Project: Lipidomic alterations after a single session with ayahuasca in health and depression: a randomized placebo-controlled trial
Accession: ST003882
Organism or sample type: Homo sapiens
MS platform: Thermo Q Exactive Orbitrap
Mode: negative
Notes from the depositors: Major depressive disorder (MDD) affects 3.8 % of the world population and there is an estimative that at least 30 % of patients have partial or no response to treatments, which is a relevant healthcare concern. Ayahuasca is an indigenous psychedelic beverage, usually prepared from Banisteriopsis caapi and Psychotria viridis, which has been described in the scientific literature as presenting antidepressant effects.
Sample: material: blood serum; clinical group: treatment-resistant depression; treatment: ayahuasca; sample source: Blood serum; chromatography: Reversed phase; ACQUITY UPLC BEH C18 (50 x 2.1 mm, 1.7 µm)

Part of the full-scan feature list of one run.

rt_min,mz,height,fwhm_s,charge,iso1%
10.50,228.046,2.3e5,8,-,-
10.50,816.576,2.3e5,6,-,-
10.50,339.327,2.0e5,11,-,-
10.51,663.630,5.2e5,8,-,-
10.51,476.985,4.8e5,47,-,-
10.51,603.252,4.6e5,39,-,-
10.51,733.567,3.9e5,19,-,-
10.51,713.302,2.3e5,6,-,-
10.52,521.238,5.5e5,31,-,-
10.52,156.001,4.5e5,34,-,-
10.52,572.877,4.0e5,34,-,-
10.52,284.030,3.3e5,63,-,-
10.52,297.008,3.0e5,64,-,-
10.52,500.917,2.7e5,13,-,-
10.52,510.919,2.4e5,10,-,-
10.52,269.013,2.3e5,14,-,-
10.52,124.848,1.8e5,21,-,-
10.52,124.849,1.7e5,13,-,-
10.53,336.965,4.8e5,59,-,-
10.53,141.011,4.7e5,11,-,-
10.53,794.547,3.4e5,27,-,-
10.53,312.899,3.0e5,34,-,-
10.53,156.999,3.0e5,14,-,-
10.53,301.011,2.7e5,27,-,-
10.53,487.290,2.4e5,21,-,-
10.53,926.633,2.0e5,6,-,-
10.54,544.287,5.4e5,31,-,-
10.54,360.977,4.1e5,38,-,-
10.54,332.884,2.6e5,8,-,-
10.54,403.197,2.3e5,7,-,-
10.54,547.261,2.3e5,15,-,-
10.54,183.103,2.1e5,5,-,-
10.54,465.041,2.1e5,16,-,-
10.54,727.282,2.0e5,5,-,-
10.55,237.993,4.8e5,46,-,-
10.55,820.599,4.3e5,39,-,-
10.55,474.854,4.2e5,32,-,-
10.55,561.452,3.7e5,5,-,-
10.55,290.884,2.8e5,29,-,-
10.55,478.986,2.3e5,6,-,-
10.55,592.922,2.3e5,7,-,-
10.57,619.350,3.8e5,20,-,-
10.57,491.246,3.6e5,24,-,-
10.57,328.959,3.1e5,47,-,-
10.57,707.656,2.8e5,13,-,-
10.58,242.221,2.9e5,5,-,-
10.58,350.850,2.7e5,44,-,-
10.58,382.378,2.1e5,6,-,-
10.58,157.051,1.9e5,11,-,-
10.59,276.943,4.4e5,46,-,-
10.59,285.026,3.4e5,66,-,-
10.59,762.600,2.8e5,23,-,-
10.59,621.002,2.6e5,23,-,-
10.59,202.997,2.3e5,17,-,-
10.59,343.176,2.0e5,9,-,-
10.60,375.996,5.3e5,53,-,-
10.60,480.325,4.5e5,28,-,-
10.60,621.474,4.4e5,13,-,-
10.60,483.264,4.0e5,23,-,-
10.60,750.304,3.9e5,26,-,-
10.60,670.575,3.3e5,19,-,-
10.60,314.874,2.6e5,18,-,-
10.60,209.934,2.4e5,32,-,-
10.60,227.166,2.2e5,7,-,-
10.61,358.946,4.5e5,51,-,-
10.61,567.379,4.1e5,26,-,-
10.61,203.991,2.9e5,12,-,-
10.61,229.108,2.4e5,6,-,-
10.61,316.925,2.1e5,4,-,-
10.63,416.942,2.6e5,12,-,-
10.63,216.918,2.6e5,35,-,-
10.63,442.980,2.4e5,11,-,-
10.63,323.221,2.4e5,5,-,-
10.64,291.008,3.5e5,47,-,-
10.64,545.458,3.4e5,5,-,-
10.64,428.916,3.2e5,50,-,-
10.64,396.877,2.6e5,23,-,-
10.65,156.944,3.2e5,52,-,-
10.65,275.026,2.4e5,17,-,-
10.66,547.313,5.8e5,43,-,-
10.66,451.452,5.5e5,11,-,-
10.66,581.435,4.6e5,5,-,-
10.66,874.305,4.4e5,18,-,-
10.66,769.367,4.3e5,21,-,-
10.66,196.994,3.9e5,44,-,-
10.66,643.555,3.7e5,31,-,-
10.66,209.004,3.3e5,43,-,-
10.66,375.294,3.1e5,35,-,-
10.66,612.368,2.9e5,16,-,-
10.66,459.328,2.9e5,45,-,-
10.66,713.302,2.7e5,6,-,-
10.66,361.187,2.7e5,11,-,-
10.66,101.061,2.3e5,9,-,-
10.66,521.280,2.1e5,9,-,-
10.66,743.295,2.1e5,5,-,-
10.66,843.310,2.0e5,10,-,-
10.67,711.305,4.4e5,26,-,-
10.67,494.899,3.5e5,39,-,-
10.67,253.217,2.9e5,11,-,-
10.67,484.313,2.5e5,22,-,-
10.67,561.326,2.4e5,8,-,-
10.67,445.244,2.3e5,5,-,-
10.67,449.098,2.3e5,12,-,-
10.69,509.360,5.4e5,7,-,-
10.69,838.328,5.1e5,25,-,-
10.69,751.307,2.9e5,8,-,-
10.69,354.926,2.1e5,12,-,-
10.69,319.034,2.1e5,5,-,-
10.70,352.949,4.8e5,36,-,-
10.70,412.951,4.1e5,36,-,-
10.70,743.336,3.6e5,16,-,-
10.70,372.887,3.0e5,41,-,-
10.70,457.999,2.9e5,19,-,-
10.70,314.916,2.8e5,29,-,-
10.70,334.993,2.8e5,48,-,-
10.70,512.856,2.3e5,11,-,-
10.70,252.979,2.2e5,8,-,-
10.71,141.011,4.7e5,36,-,-
10.71,478.934,4.2e5,46,-,-
10.71,418.968,4.1e5,48,-,-
10.71,866.593,3.8e5,25,-,-
10.71,466.471,3.5e5,10,-,-
10.71,375.895,3.3e5,30,-,-
10.71,537.305,2.9e5,7,-,-
10.71,440.950,2.9e5,4,-,-
10.71,500.917,2.7e5,9,-,-
10.71,228.205,2.6e5,14,-,-
10.71,168.020,2.3e5,9,-,-
10.72,568.353,4.9e5,22,-,-
10.72,725.285,4.9e5,20,-,-
10.72,394.980,4.1e5,54,-,-
10.72,496.891,2.9e5,32,-,-
10.72,727.282,2.5e5,4,-,-
10.72,598.939,2.2e5,6,-,-
10.72,183.103,2.2e5,7,-,-
10.73,875.302,5.0e5,14,1,61
10.73,705.677,3.7e5,12,-,-
10.73,350.948,2.9e5,94,-,-
10.73,359.208,2.7e5,13,-,-
10.73,345.228,2.2e5,4,-,-
10.73,203.030,1.9e5,7,-,-
10.74,396.393,4.7e5,4,-,-
10.74,551.363,4.5e5,23,-,-
10.74,492.963,2.6e5,14,-,-
10.74,633.327,2.3e5,5,-,-
10.76,418.913,5.4e5,44,-,-
10.76,839.327,2.9e5,28,-,-
10.76,556.857,2.8e5,7,-,-
10.76,204.000,2.6e5,10,-,-
10.76,478.986,2.4e5,7,-,-
10.76,389.219,2.2e5,8,-,-
10.76,371.208,2.0e5,4,-,-
10.77,653.492,5.4e5,4,1,53
10.77,141.022,4.0e5,67,-,-
10.77,813.337,3.5e5,9,-,-
10.77,315.928,2.9e5,44,-,-
10.77,257.052,2.8e5,12,-,-
10.77,469.030,2.8e5,35,-,-
10.77,285.207,2.8e5,9,-,-
10.77,360.017,2.8e5,11,-,-
10.77,323.221,2.6e5,9,-,-
10.77,216.989,2.6e5,29,-,-
10.77,140.973,2.5e5,43,-,-
10.78,873.304,4.5e5,26,-,-
10.78,183.033,3.2e5,27,-,-
10.78,749.703,2.9e5,11,-,-
10.78,759.349,2.5e5,9,-,-
10.78,314.981,2.0e5,9,-,-
10.78,378.986,1.7e5,6,-,-
10.79,306.027,2.9e5,54,-,-
10.79,897.347,2.9e5,20,-,-
10.79,255.124,2.4e5,7,-,-
10.79,301.202,2.0e5,14,-,-
10.79,706.680,1.8e5,6,-,-
10.81,351.221,4.0e5,61,-,-
10.81,844.607,2.7e5,27,-,-
10.81,285.271,2.5e5,5,-,-
10.81,487.290,2.5e5,21,-,-
10.81,141.062,2.3e5,16,-,-
10.81,343.176,2.1e5,14,-,-
10.82,574.966,3.8e5,59,-,-
10.82,803.645,2.6e5,7,-,-
10.82,314.916,2.0e5,4,-,-
10.83,868.688,2.8e5,4,-,-
10.83,358.962,2.7e5,8,-,-
10.83,243.160,2.3e5,13,-,-
10.83,141.024,2.0e5,4,-,-
10.84,356.975,4.3e5,56,-,-
10.84,366.271,3.4e5,18,-,-
10.84,465.431,2.9e5,12,-,-
10.84,715.395,2.7e5,8,-,-
10.85,623.574,5.0e5,5,-,-
10.85,898.350,2.5e5,4,-,-
10.85,561.327,2.3e5,11,-,-
10.85,456.935,2.3e5,7,-,-
10.85,217.017,2.2e5,21,-,-
10.87,531.285,4.2e5,35,-,-
10.87,629.492,2.5e5,4,-,-
10.88,409.405,5.7e5,15,-,-
10.88,317.019,2.7e5,7,-,-
10.88,203.030,2.4e5,6,-,-
10.89,217.014,5.5e5,73,-,-
10.89,655.508,4.0e5,4,1,65
10.89,416.942,2.9e5,11,-,-
10.89,151.040,2.4e5,5,-,-
10.89,511.330,2.2e5,8,-,-
10.89,299.187,2.2e5,6,-,-
10.89,239.129,2.2e5,9,-,-
10.90,747.724,3.4e5,9,-,-
10.90,375.895,2.8e5,6,-,-
10.90,150.002,2.3e5,6,-,-
10.90,217.089,2.0e5,11,-,-
10.90,405.213,1.7e5,9,-,-
10.91,516.936,4.3e5,53,-,-
10.91,141.011,4.2e5,109,-,-
10.91,764.524,3.8e5,9,-,-
10.91,605.463,3.2e5,13,-,-
10.91,670.575,2.2e5,9,-,-
10.91,203.991,2.2e5,15,-,-
10.91,478.986,2.0e5,5,-,-
10.91,194.989,1.9e5,3,-,-
10.92,328.885,2.5e5,19,-,-
10.92,445.244,2.3e5,11,-,-
10.92,429.213,2.3e5,4,-,-
10.92,361.224,2.3e5,11,-,-
10.92,408.870,1.6e5,5,-,-
10.94,759.404,3.5e5,20,-,-
10.94,301.129,2.5e5,19,-,-
10.94,396.983,2.2e5,6,-,-
10.95,507.479,2.9e5,29,-,-
10.95,556.304,2.3e5,7,-,-
10.95,373.011,2.2e5,16,-,-
10.95,415.198,2.2e5,16,-,-
10.95,503.287,2.2e5,21,-,-
10.96,172.143,2.6e5,29,-,-
10.96,492.963,2.4e5,15,-,-
10.97,689.558,2.6e5,16,-,-
10.97,361.187,2.4e5,19,-,-
10.97,285.271,2.1e5,9,-,-
10.98,437.437,5.1e5,13,-,-
10.98,302.999,3.5e5,67,-,-
10.98,289.130,2.6e5,29,-,-
11.00,654.580,4.2e5,5,-,-
11.00,257.052,2.9e5,9,-,-
11.00,603.252,2.6e5,17,-,-
11.00,229.145,2.3e5,7,-,-
11.00,280.979,2.2e5,8,-,-
11.00,475.255,2.2e5,7,-,-
11.00,411.349,2.2e5,7,-,-
11.00,209.067,2.1e5,14,-,-
11.00,301.011,2.1e5,9,-,-
11.01,709.611,4.5e5,5,-,-
11.01,925.810,3.6e5,6,-,-
11.01,627.560,3.5e5,5,-,-
11.01,931.514,2.4e5,9,-,-
11.01,318.037,2.3e5,4,-,-
11.01,303.145,2.1e5,8,-,-
11.02,680.621,4.3e5,4,-,-
11.02,389.291,2.9e5,44,-,-
11.02,549.365,2.6e5,16,-,-
11.02,473.240,2.2e5,4,-,-
11.02,760.405,2.1e5,9,-,-
11.02,196.994,1.9e5,11,-,-
11.02,461.276,1.9e5,6,-,-
11.03,772.530,3.8e5,9,-,-
11.03,789.771,2.6e5,7,-,-
11.03,591.572,2.4e5,6,-,-
11.06,451.452,5.0e5,22,-,-
11.06,715.513,3.0e5,6,-,-
11.06,889.513,2.6e5,8,-,-
11.07,694.637,4.1e5,4,-,-
11.07,449.098,1.8e5,6,-,-
11.08,101.061,2.6e5,70,-,-
11.08,485.309,2.3e5,6,-,-
11.08,319.177,2.0e5,8,-,-
11.08,457.245,2.0e5,11,-,-
11.09,839.576,4.0e5,17,-,-
11.09,358.962,2.3e5,8,-,-
11.10,391.198,2.3e5,14,-,-
11.10,378.986,2.3e5,7,-,-
11.11,708.652,4.9e5,5,-,-
11.11,749.553,4.9e5,5,-,-
11.11,909.564,3.4e5,16,-,-
11.11,487.291,2.8e5,8,-,-
11.11,834.546,2.5e5,10,-,-
11.11,419.265,2.0e5,6,-,-
11.13,327.191,1.6e5,4,-,-
11.14,1005.556,3.1e5,11,-,-
11.14,422.303,2.4e5,4,-,-
11.14,183.033,2.3e5,8,-,-
11.14,285.135,1.9e5,13,-,-
11.14,351.252,1.9e5,7,-,-
11.15,833.545,5.7e5,17,-,-
11.15,199.046,4.9e5,62,-,-
11.15,550.565,3.4e5,9,-,-
11.15,1063.575,3.0e5,6,-,-
11.15,489.271,3.0e5,10,-,-
11.15,750.557,2.5e5,5,-,-
11.15,327.145,2.4e5,4,-,-
11.16,217.014,5.0e5,12,-,-
11.16,877.531,2.8e5,12,-,-
11.16,241.181,2.2e5,5,-,-
11.16,313.175,2.0e5,7,-,-
11.18,925.578,3.9e5,14,-,-
11.18,294.179,2.1e5,6,-,-
11.18,702.597,2.0e5,7,-,-
11.19,577.593,5.5e5,9,-,-
11.19,1003.553,3.8e5,13,1,96
11.19,1004.609,3.1e5,10,-,-
11.19,748.586,2.8e5,7,-,-
11.19,869.611,2.5e5,8,-,-
11.19,831.818,2.3e5,7,-,-
11.19,155.108,2.2e5,5,-,-
11.19,198.976,1.8e5,7,-,-
11.20,979.561,5.0e5,17,-,-
11.20,795.569,4.1e5,15,-,-
11.20,919.569,2.3e5,7,-,-
11.20,216.989,1.8e5,7,-,-
11.20,102.850,1.7e5,4,-,-
11.21,881.622,3.8e5,12,-,-
11.21,747.583,2.9e5,16,-,-
11.22,1003.607,4.0e5,15,-,-
11.22,701.594,4.0e5,20,-,-
11.22,151.040,3.2e5,95,-,-
11.22,578.597,2.7e5,6,-,-
11.22,1007.586,2.6e5,12,-,-
11.22,643.556,2.0e5,4,-,-
11.24,802.811,3.7e5,7,-,-
11.24,926.580,3.0e5,16,-,-
11.24,216.919,2.0e5,11,-,-
11.24,549.526,1.7e5,5,-,-
11.25,980.564,5.0e5,16,1,97
11.25,928.638,4.9e5,6,-,-
11.25,804.516,3.8e5,10,-,-
11.25,882.624,2.7e5,8,-,-
11.25,257.212,2.6e5,5,-,-
11.25,150.002,2.5e5,36,-,-
11.25,447.271,2.4e5,14,-,-
11.25,385.188,2.3e5,14,-,-
11.25,899.617,2.0e5,6,-,-
11.25,911.615,1.9e5,4,-,-
11.26,961.553,3.7e5,18,-,-
11.26,873.588,2.6e5,11,-,-
11.26,411.348,2.5e5,9,-,-
11.26,144.111,2.0e5,5,-,-
11.26,102.851,1.9e5,6,-,-
11.27,763.600,5.7e5,17,-,-
11.27,184.098,2.6e5,11,-,-
11.27,183.033,2.2e5,7,-,-
11.27,396.983,1.8e5,6,-,-
11.28,1111.569,2.7e5,10,1,105
11.28,898.612,2.3e5,9,-,-
11.29,806.619,4.7e5,17,-,-
11.29,801.808,4.4e5,10,-,-
11.29,962.555,3.6e5,17,-,-
11.29,362.982,3.2e5,58,-,-
11.29,775.673,3.2e5,4,-,-
11.29,621.002,3.1e5,16,-,-
11.29,227.093,2.9e5,12,-,-
11.29,724.520,2.5e5,6,-,-
11.29,188.035,2.5e5,8,-,-
11.29,859.619,2.5e5,9,-,-
11.29,591.319,2.5e5,4,-,-
11.29,212.129,2.3e5,6,-,-
11.29,408.190,2.2e5,18,-,-
11.31,619.640,5.4e5,8,-,-
11.31,799.554,4.3e5,19,1,56
11.31,775.687,4.1e5,12,-,-
11.31,963.552,3.9e5,12,1,63
11.31,479.483,3.1e5,7,-,-
11.31,1075.592,2.9e5,14,1,65
11.31,464.016,2.5e5,14,-,-
11.31,389.077,2.2e5,9,-,-
11.31,193.962,2.0e5,6,-,-
11.32,849.632,3.8e5,18,1,77
11.32,871.593,3.0e5,11,-,-
11.32,900.596,2.5e5,7,-,-
11.32,477.271,2.4e5,5,-,-
11.32,216.989,2.0e5,9,-,-
11.32,217.088,1.8e5,10,-,-
11.32,269.140,1.8e5,7,-,-
11.33,979.605,5.4e5,12,-,-
11.34,805.649,4.5e5,7,-,-
11.34,125.043,2.9e5,30,-,-
11.34,241.181,2.9e5,8,-,-
11.34,182.989,2.3e5,21,-,-
11.34,135.045,2.1e5,8,-,-
11.34,214.153,1.8e5,5,-,-
11.34,125.097,1.6e5,4,-,-
11.34,418.215,1.5e5,4,-,-
11.35,699.615,4.7e5,24,1,53
11.35,801.552,2.7e5,14,-,-
11.35,187.010,2.7e5,10,-,-
11.35,485.309,2.3e5,9,-,-
11.35,419.240,2.3e5,8,-,-
11.35,373.224,2.1e5,9,-,-
11.35,143.035,2.0e5,6,-,-
11.35,437.027,1.9e5,5,-,-
11.35,283.119,1.6e5,7,-,-
11.37,858.618,5.4e5,14,-,-
